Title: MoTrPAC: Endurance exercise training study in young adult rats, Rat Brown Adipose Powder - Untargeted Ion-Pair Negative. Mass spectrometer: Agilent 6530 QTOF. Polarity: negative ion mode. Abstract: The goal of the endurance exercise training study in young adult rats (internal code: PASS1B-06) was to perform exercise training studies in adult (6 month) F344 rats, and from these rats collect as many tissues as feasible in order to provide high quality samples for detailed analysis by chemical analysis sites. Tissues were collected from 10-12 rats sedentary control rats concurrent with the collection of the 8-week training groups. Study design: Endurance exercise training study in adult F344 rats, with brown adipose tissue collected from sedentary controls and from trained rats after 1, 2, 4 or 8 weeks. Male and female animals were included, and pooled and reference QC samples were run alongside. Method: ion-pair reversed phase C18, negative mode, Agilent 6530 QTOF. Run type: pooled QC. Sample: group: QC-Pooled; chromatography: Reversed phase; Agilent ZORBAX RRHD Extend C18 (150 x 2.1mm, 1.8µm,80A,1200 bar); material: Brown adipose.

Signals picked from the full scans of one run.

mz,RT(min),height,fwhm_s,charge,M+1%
448.005,10.28,8.7e3,7,-,-
853.059,10.28,5.6e3,6,1,33
437.046,10.28,3.2e3,8,-,-
217.003,10.28,2.8e3,32,-,-
604.101,10.30,9.3e3,5,1,32
422.088,10.30,7.1e3,6,1,17
1009.147,10.30,3.4e3,5,1,46
1031.132,10.30,2.7e3,5,-,-
626.083,10.30,2.1e3,6,1,47
729.172,10.33,6.1e3,6,1,40
564.040,10.35,6.1e3,6,1,22
669.151,10.35,3.7e3,8,-,-
443.251,10.35,2.4e3,7,-,-
525.097,10.35,2.4e3,8,-,-
316.921,10.35,2.3e3,19,-,-
778.083,10.36,7.4e3,6,1,30
721.096,10.36,6.7e3,6,-,-
722.098,10.36,6.2e3,6,-,-
225.927,10.36,2.2e3,24,-,-
723.105,10.38,5.8e3,7,-,-
724.110,10.38,4.6e3,6,1,50
711.103,10.38,4.4e3,12,-,-
947.154,10.38,3.8e3,5,1,39
875.146,10.38,3.1e3,7,1,53
606.071,10.38,2.3e3,5,-,-
712.111,10.40,3.9e3,6,1,48
289.068,10.40,3.0e3,5,-,-
521.984,10.41,8.7e3,41,-,-
661.121,10.41,4.5e3,6,-,-
776.154,10.41,3.5e3,5,1,41
403.009,10.41,3.3e3,7,-,-
801.108,10.41,3.0e3,8,-,-
325.065,10.43,8.5e3,5,-,-
788.096,10.43,6.8e3,6,1,43
792.111,10.43,3.4e3,6,1,51
790.168,10.43,3.3e3,8,-,-
388.061,10.43,3.2e3,5,-,-
410.044,10.43,2.5e3,6,-,-
675.136,10.43,2.4e3,7,-,-
885.118,10.45,5.9e3,6,1,31
540.054,10.45,4.4e3,8,-,-
481.978,10.45,3.0e3,17,-,-
1031.167,10.46,4.7e3,11,1,43
601.080,10.46,3.5e3,6,-,-
710.098,10.48,7.6e3,6,-,-
471.016,10.48,2.8e3,6,-,-
746.096,10.48,2.1e3,8,-,-
709.094,10.50,9.1e3,6,-,-
1009.109,10.50,3.3e3,8,1,46
922.134,10.51,4.3e3,7,-,-
929.141,10.51,3.5e3,9,-,-
325.035,10.51,3.2e3,7,-,-
872.103,10.51,2.4e3,10,1,43
462.066,10.53,1.0e4,6,1,17
1111.115,10.53,4.5e3,6,1,49
853.091,10.53,3.0e3,6,-,-
212.003,10.53,2.7e3,5,-,-
950.122,10.53,2.7e3,8,1,42
172.991,10.53,2.5e3,4,-,-
427.137,10.55,1.0e4,6,1,21
732.077,10.55,3.4e3,10,-,-
484.050,10.55,3.1e3,5,-,-
770.088,10.55,2.5e3,6,-,-
811.133,10.55,2.3e3,7,-,-
687.102,10.55,2.1e3,11,-,-
804.038,10.56,1.1e4,6,-,-
803.109,10.56,8.6e3,7,-,-
528.053,10.56,7.1e3,6,-,-
713.257,10.56,6.2e3,5,-,-
515.088,10.56,5.2e3,6,1,29
826.020,10.56,4.6e3,5,-,-
825.093,10.56,3.9e3,6,-,-
800.085,10.56,3.2e3,8,-,-
509.139,10.56,3.0e3,6,-,-
861.117,10.56,2.8e3,9,-,-
874.110,10.56,2.7e3,6,-,-
798.234,10.56,2.5e3,4,-,-
854.125,10.58,3.6e3,7,1,42
512.113,10.58,2.2e3,6,-,-
903.112,10.60,4.3e3,8,-,-
738.118,10.60,2.4e3,7,-,-
845.119,10.60,2.2e3,12,-,-
410.144,10.61,1.1e4,4,1,23
443.125,10.61,8.1e3,5,1,22
610.112,10.61,7.3e3,7,-,-
347.149,10.61,6.9e3,4,-,-
556.059,10.61,3.8e3,6,1,30
357.006,10.61,3.8e3,5,-,-
634.929,10.61,2.4e3,16,-,-
889.106,10.61,2.4e3,6,-,-
676.091,10.61,2.3e3,9,-,-
751.097,10.61,2.3e3,9,-,-
707.969,10.63,2.9e3,5,-,-
901.093,10.63,2.2e3,9,1,73
864.091,10.65,4.8e3,8,1,49
622.991,10.65,4.8e3,6,1,25
712.068,10.65,4.3e3,7,-,-
841.092,10.65,3.3e3,5,1,44
1108.004,10.65,3.2e3,5,-,-
685.987,10.65,3.1e3,5,-,-
